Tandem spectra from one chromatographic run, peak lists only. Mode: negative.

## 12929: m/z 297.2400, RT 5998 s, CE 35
253.263 100
182.967 39
279.209 36
225.190 11
183.949 5
237.227 3
198.055 3
212.022 2
197.026 2

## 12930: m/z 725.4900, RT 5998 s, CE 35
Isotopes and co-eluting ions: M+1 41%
311.282 100
605.423 65
679.027 60
385.371 28
265.097 24
681.931 20
708.069 19
318.303 17
613.582 16
597.495 14
687.325 13
523.694 12
359.259 12
595.623 11
653.577 10
343.358 10
671.551 8
689.049 8

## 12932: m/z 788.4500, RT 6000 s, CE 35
457.213 100
456.246 92
458.235 65
329.274 25
751.666 14
455.443 13
750.695 12
279.234 11
749.478 10
752.550 6
454.458 4
526.213 3
441.136 3
508.231 2

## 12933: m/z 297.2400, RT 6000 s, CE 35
253.276 100
183.053 44
279.255 44
225.258 11
184.064 4
261.907 4
198.050 3
281.196 2

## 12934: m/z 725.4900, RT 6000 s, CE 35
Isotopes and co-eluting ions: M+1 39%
311.329 100
679.373 83
705.159 35
708.222 29
385.112 28
605.710 22
640.968 20
689.382 17
387.343 15
706.993 13
396.751 12
517.287 12
561.764 11
652.165 10
653.841 10
683.229 10
682.602 9
211.009 9

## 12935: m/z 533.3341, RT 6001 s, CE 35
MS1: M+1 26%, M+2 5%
283.356 100
497.324 58
498.367 54
496.281 51
465.413 44
515.322 42
249.018 29
242.942 16
267.210 15
514.665 14
284.989 12
487.497 11
243.914 11
516.143 9
287.103 9
489.208 8
259.868 8
257.995 8

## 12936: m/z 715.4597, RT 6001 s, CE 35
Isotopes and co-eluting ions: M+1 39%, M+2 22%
669.512 100
697.624 28
668.491 25
461.492 20
255.303 18
637.533 17
311.202 16
241.151 13
621.249 11
679.290 11
671.628 10
657.537 10
269.035 10
713.600 9
628.922 9
504.962 8
467.570 8
643.454 8

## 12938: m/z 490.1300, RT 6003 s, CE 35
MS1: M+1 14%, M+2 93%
454.175 100
452.266 3

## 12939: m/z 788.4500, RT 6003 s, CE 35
457.226 100
456.157 98
458.205 49
751.516 17
750.499 14
329.303 14
749.518 13
279.317 11
752.637 8
454.172 5
443.253 3
442.176 3
769.823 3
742.520 2
476.372 2

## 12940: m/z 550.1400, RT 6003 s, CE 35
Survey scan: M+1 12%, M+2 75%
454.222 100
219.890 71
514.208 29
201.830 15
465.360 14
503.261 12
531.415 11
477.256 10
505.177 8
532.412 8
506.309 6
513.538 6
466.411 6
185.003 4
479.364 3
462.118 3
218.077 3
536.156 3

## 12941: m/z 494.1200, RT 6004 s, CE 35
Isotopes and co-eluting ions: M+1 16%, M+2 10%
456.259 100
458.243 84
457.365 28
455.522 16
475.367 15
479.359 14
476.271 7
477.252 4
433.370 3
459.361 2
449.458 2
431.518 2

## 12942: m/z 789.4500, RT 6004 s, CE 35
458.185 100
329.354 49
457.243 45
279.295 35
456.272 28
459.321 22
750.553 13
330.338 9
752.503 8
751.601 8
526.379 4
508.394 4
476.355 3
770.508 3
280.345 3
454.656 3
537.461 3
771.648 3

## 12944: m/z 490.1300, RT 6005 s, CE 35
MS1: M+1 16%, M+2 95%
454.217 100
452.270 3
471.366 3
455.249 2

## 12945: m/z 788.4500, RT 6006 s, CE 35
457.206 100
456.234 98
458.188 59
329.341 44
279.345 24
751.561 14
750.607 13
749.472 12
752.558 9
455.157 8
454.318 6
476.340 6
526.489 4
701.631 4
441.320 3
442.348 3

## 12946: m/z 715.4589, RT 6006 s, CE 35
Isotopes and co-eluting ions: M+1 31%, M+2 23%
669.235 100
697.440 30
461.277 25
672.324 19
485.126 18
403.231 16
575.438 16
698.166 13
467.495 12
635.546 12
269.239 11
459.265 11
614.456 11
311.208 10
477.478 10
428.426 10
573.568 9
397.745 9

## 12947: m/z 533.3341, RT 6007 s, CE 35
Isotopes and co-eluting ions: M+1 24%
515.224 100
249.066 97
498.373 68
465.469 56
497.289 50
496.179 38
242.931 23
516.131 21
267.222 21
517.593 18
231.115 16
286.942 12
505.510 11
286.002 11
487.581 9
299.025 8
399.215 8
244.938 8

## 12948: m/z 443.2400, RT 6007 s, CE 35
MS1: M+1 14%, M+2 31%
387.429 100
425.299 38
353.273 35
388.425 28
407.334 28
371.446 18
424.472 16
339.217 15
389.478 13
285.195 12
369.305 11
295.317 10
400.380 9
277.250 9
357.200 7
183.097 6
293.092 6
313.343 6

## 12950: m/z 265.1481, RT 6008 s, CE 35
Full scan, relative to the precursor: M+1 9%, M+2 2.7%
79.880 100
247.268 53
166.926 23
204.980 22
221.932 19
221.039 16
170.869 12
223.167 12
151.064 11
220.237 9

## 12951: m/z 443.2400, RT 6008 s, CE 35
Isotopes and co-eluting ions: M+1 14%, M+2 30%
387.340 100
425.343 35
353.276 30
424.329 15
388.743 14
399.400 13
397.266 11
427.489 10
337.354 10
339.141 9
369.298 8
383.312 6
259.294 6
271.211 6
390.436 6
385.126 6
321.296 5
257.294 4

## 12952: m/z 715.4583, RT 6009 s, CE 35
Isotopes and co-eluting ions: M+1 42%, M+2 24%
669.461 100
697.650 42
677.364 27
643.140 20
671.614 19
655.578 18
678.564 17
269.174 16
457.211 16
659.458 13
467.381 12
449.307 11
357.421 10
599.124 10
400.264 9
334.404 9
679.310 9
610.690 9

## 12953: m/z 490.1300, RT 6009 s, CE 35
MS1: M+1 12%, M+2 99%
454.200 100
452.231 2
471.367 2

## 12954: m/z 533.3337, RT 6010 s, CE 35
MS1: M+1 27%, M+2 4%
283.333 100
249.058 51
515.418 43
497.343 23
498.215 23
489.271 12
496.386 10
465.173 9
517.684 9
267.197 8
231.139 7
339.179 5
461.062 5
285.041 5
487.368 5
514.378 5
343.198 4
454.117 3

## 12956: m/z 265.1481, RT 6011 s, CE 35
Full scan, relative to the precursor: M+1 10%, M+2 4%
265.151 100
247.198 51
181.136 20
223.206 17
207.201 10
122.993 9
192.852 8
153.024 7
170.999 7
169.056 5
167.158 3
197.939 3
233.176 3
250.205 2

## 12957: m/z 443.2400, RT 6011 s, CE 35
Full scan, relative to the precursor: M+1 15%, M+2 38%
387.339 100
353.266 31
389.200 29
407.391 23
425.403 19
355.007 15
399.266 12
337.248 12
388.404 10
296.960 8
339.182 7
335.267 7
243.244 5
415.311 4
321.278 4
380.379 4
269.134 4
219.131 4

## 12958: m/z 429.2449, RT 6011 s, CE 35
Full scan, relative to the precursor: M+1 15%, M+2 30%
341.377 100
339.373 96
411.237 63
357.411 47
263.269 13
385.334 9
393.113 7
176.975 6
313.174 6
413.435 6
384.656 4
394.079 4
391.025 4
396.489 4
400.334 4
381.354 3
354.861 3
383.472 3

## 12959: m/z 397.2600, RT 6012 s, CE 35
351.352 100
343.295 98
379.352 84
325.306 44
353.078 35
339.171 26
337.401 15
361.319 13
212.981 11
355.343 11
265.196 9
323.102 9
367.360 7
369.416 6
137.107 5
327.090 5
391.406 5
288.067 4

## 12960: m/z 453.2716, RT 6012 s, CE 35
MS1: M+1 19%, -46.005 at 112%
407.408 100
435.256 8
200.850 3

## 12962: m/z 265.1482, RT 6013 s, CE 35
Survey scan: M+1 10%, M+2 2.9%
96.884 100

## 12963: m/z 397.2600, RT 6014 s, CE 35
343.318 100
351.334 75
325.382 61
339.314 26
353.184 26
361.156 19
335.383 18
378.873 9
337.247 8
285.216 6
299.332 6
311.374 6
323.087 6
359.112 4
333.402 4
185.043 3
251.055 3
313.115 3

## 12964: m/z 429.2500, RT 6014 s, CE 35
341.309 100
339.346 74
411.293 40
325.328 27
413.209 13
393.259 10
357.226 10
385.025 9
343.401 8
321.271 8
410.152 8
383.203 6
348.989 6
179.149 5
414.389 4
412.113 4
299.068 4
327.398 4

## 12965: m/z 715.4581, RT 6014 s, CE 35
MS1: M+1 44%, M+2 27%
700.048 100
697.803 98
673.341 75
700.740 65
677.439 42
468.904 40
537.116 35
669.587 35
710.910 35
579.569 34
670.574 33
680.383 33
658.129 33
668.861 31
433.478 31
540.144 31
443.817 28
303.075 28

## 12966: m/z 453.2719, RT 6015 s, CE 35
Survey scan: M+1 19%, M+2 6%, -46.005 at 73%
407.332 100
435.183 6

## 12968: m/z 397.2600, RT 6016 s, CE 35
343.376 100
379.355 51
325.352 46
353.256 20
339.237 16
361.032 11
359.114 11
247.193 7
337.177 6
335.418 5
312.008 5
356.035 5
353.865 4
265.241 4
352.326 3
195.147 3
291.209 3
338.272 3

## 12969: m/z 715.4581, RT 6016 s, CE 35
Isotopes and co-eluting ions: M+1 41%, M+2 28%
672.804 100
669.743 92
697.709 91
461.411 49
653.363 47
679.517 46
659.651 43
487.385 42
677.417 36
467.288 35
605.315 30
293.329 28
662.301 26
680.306 23
698.718 23
658.783 20
291.325 19
504.341 18

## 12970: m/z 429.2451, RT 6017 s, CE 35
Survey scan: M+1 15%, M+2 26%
341.295 100
339.344 97
411.277 47
393.208 26
385.267 21
355.336 17
410.352 16
325.367 14
263.274 13
357.377 12
394.375 7
203.061 6
281.219 4
277.314 4
369.457 4
143.920 4
343.271 4
142.983 4

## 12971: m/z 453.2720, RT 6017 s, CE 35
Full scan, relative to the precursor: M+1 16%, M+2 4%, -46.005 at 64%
407.398 100
435.125 9
417.211 3

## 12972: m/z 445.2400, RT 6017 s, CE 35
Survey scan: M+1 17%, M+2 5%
353.277 100
389.449 93
427.413 90
388.332 75
409.395 71
426.660 59
337.279 48
381.047 43
407.374 41
371.458 31
401.490 31
387.334 29
180.134 26
400.428 25
390.656 25
391.440 24
429.298 23
321.296 22

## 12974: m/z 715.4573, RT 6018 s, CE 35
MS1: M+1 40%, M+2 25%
679.766 100
669.242 59
658.718 41
698.411 40
279.198 37
678.026 32
648.124 30
641.698 30
672.730 29
487.274 26
676.997 26
210.870 25
311.298 22
670.988 21
293.263 21
680.604 21
671.744 21
461.326 20

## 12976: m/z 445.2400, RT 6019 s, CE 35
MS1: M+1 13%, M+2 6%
353.321 100
388.331 63
427.365 53
409.455 51
401.175 46
389.371 43
407.454 34
426.397 32
380.992 24
337.385 23
417.453 21
390.411 19
387.323 18
413.287 16
355.432 15
354.304 14
335.270 12
255.173 12

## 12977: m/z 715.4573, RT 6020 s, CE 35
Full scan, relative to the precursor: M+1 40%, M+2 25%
698.853 100
673.251 77
680.376 72
699.628 72
681.323 58
448.442 56
663.483 55
670.343 42
674.276 37
371.286 36
579.382 33
406.385 32
265.166 32
453.445 30
295.262 29
294.328 28
688.294 27
355.208 26

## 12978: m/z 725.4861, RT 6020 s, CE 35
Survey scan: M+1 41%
311.301 100
385.097 87
312.379 48
679.028 44
605.413 25
387.432 21
679.651 21
708.603 20
680.745 15
671.944 13
707.766 13
690.321 9
471.258 8
606.502 8
658.506 8
653.876 8
405.418 8
684.388 7

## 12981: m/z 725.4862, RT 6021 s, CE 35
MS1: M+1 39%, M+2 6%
311.217 100
385.174 61
679.361 55
678.464 21
605.664 16
387.383 9
388.363 9
293.299 7
687.434 6
597.560 6
661.463 6
671.376 5
686.756 5
689.802 5
707.387 5
365.213 4
704.989 4
593.348 4

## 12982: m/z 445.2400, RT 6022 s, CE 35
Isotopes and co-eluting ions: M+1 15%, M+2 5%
388.328 100
427.381 52
409.368 40
353.419 36
407.363 32
408.323 30
337.335 29
354.701 28
401.283 23
369.208 18
381.007 16
429.143 15
277.182 15
399.286 14
242.203 13
338.344 12
241.057 12
426.478 11

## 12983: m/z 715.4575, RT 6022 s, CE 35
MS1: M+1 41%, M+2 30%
561.491 100
599.130 79
659.424 69
680.622 69
699.695 64
698.534 61
662.606 61
450.537 48
670.565 45
279.346 41
679.512 38
673.642 34
523.415 34
255.165 33
607.713 33
580.510 31
655.482 31
682.749 30

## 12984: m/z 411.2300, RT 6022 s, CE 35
339.303 100
357.359 40
366.929 16
395.206 9
321.258 7
353.206 6
375.084 5
391.374 5
279.342 5
365.453 3
394.441 3
351.174 3
254.996 2
341.423 2
263.199 2
208.979 2
348.391 2
297.233 2

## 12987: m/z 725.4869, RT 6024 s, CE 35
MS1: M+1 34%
311.368 100
678.951 71
385.055 41
605.525 34
663.462 14
689.264 13
679.761 12
653.514 10
293.324 10
671.534 10
401.420 9
688.514 8
680.998 8
645.370 7
359.083 7
388.659 6
641.187 5
487.390 5

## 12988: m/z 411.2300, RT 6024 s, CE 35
339.363 100
393.364 36
357.296 35
367.309 25
392.407 21
375.160 14
281.250 11
395.197 11
390.446 5
279.219 5
351.388 4
325.171 3
396.275 3
383.056 3
321.086 3
319.064 2
327.213 2
359.130 2

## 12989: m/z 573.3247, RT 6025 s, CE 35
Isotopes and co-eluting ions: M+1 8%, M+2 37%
519.548 100

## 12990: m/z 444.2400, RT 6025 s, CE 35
387.367 100
389.431 46
425.300 41
388.452 32
426.299 26
407.371 19
353.394 18
399.407 17
408.313 14
329.327 13
336.395 10
340.367 9
339.284 9
355.327 9
400.955 8
356.373 8
354.390 7
328.139 7

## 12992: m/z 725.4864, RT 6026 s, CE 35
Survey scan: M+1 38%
311.241 100
679.264 84
385.066 40
678.466 28
387.317 18
605.751 15
689.559 15
295.356 14
388.331 14
688.651 13
680.417 11
687.200 10
587.211 9
707.078 9
325.379 8
605.133 8
359.334 8
565.230 7

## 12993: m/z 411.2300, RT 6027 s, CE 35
339.400 100
357.316 44
393.369 36
367.198 27
375.174 14
281.312 14
341.327 7
337.355 6
351.236 6
279.205 5
395.203 5
359.375 4
353.276 4
321.249 4
323.650 3
297.222 3
305.731 3
307.887 3

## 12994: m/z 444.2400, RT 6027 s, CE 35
387.459 100
425.411 42
407.415 20
353.372 20
277.304 19
354.297 17
389.277 16
399.412 16
355.351 12
400.367 11
179.084 11
426.324 10
408.456 9
385.345 8
311.306 7
356.404 7
398.240 7
295.214 6

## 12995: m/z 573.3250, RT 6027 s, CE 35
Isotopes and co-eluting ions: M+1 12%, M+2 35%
519.472 100

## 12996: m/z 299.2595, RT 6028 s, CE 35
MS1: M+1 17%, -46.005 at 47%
281.240 100
253.273 69
254.228 61
283.168 14
185.045 13
227.219 12
237.130 7
183.122 4
271.056 3
239.078 3
226.264 3
229.167 3
241.004 3
225.268 2
115.023 2

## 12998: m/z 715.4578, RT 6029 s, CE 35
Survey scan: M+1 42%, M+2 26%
697.539 100
661.404 73
676.373 66
367.247 61
668.977 58
657.331 55
679.430 44
611.309 44
677.687 40
671.903 39
579.149 38
463.260 38
619.132 35
677.055 34
383.371 33
447.414 29
507.400 29
419.169 29

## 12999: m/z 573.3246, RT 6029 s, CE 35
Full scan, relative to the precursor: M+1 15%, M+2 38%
519.495 100
555.435 2

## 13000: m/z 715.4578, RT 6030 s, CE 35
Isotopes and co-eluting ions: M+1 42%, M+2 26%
699.450 100
680.322 95
681.320 52
672.730 50
663.195 45
673.748 41
698.528 38
461.550 38
679.451 35
659.442 34
580.467 34
689.571 32
409.409 31
347.312 31
567.024 31
612.055 30
296.031 30
642.891 30

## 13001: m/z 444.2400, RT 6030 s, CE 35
387.397 100
388.460 54
407.289 52
408.376 51
425.321 49
353.273 49
389.350 36
426.306 35
354.316 33
337.389 32
399.398 26
179.016 26
280.275 15
415.440 13
401.686 11
319.113 11
398.032 11
400.427 11

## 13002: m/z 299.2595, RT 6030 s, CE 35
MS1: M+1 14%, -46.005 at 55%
281.261 100
253.210 78
254.311 56
255.256 43
227.237 19
280.299 16
263.274 16
283.174 12
185.013 7
239.248 6
279.238 5
225.188 5
199.144 3
211.028 2
241.166 2

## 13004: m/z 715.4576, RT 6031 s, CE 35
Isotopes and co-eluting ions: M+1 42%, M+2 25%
678.955 100
660.617 100
669.104 92
696.276 81
697.608 78
670.346 76
599.096 65
677.375 51
671.858 50
493.670 47
624.456 43
659.553 39
327.692 37
679.618 36
571.435 30
543.208 29
651.792 28
641.041 26

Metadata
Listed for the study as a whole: food metagenome, blank sample
Mass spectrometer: LTQ-FT (Thermo Fisher Scientific)
Sample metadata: organism: food metagenome; food: Tofu
Data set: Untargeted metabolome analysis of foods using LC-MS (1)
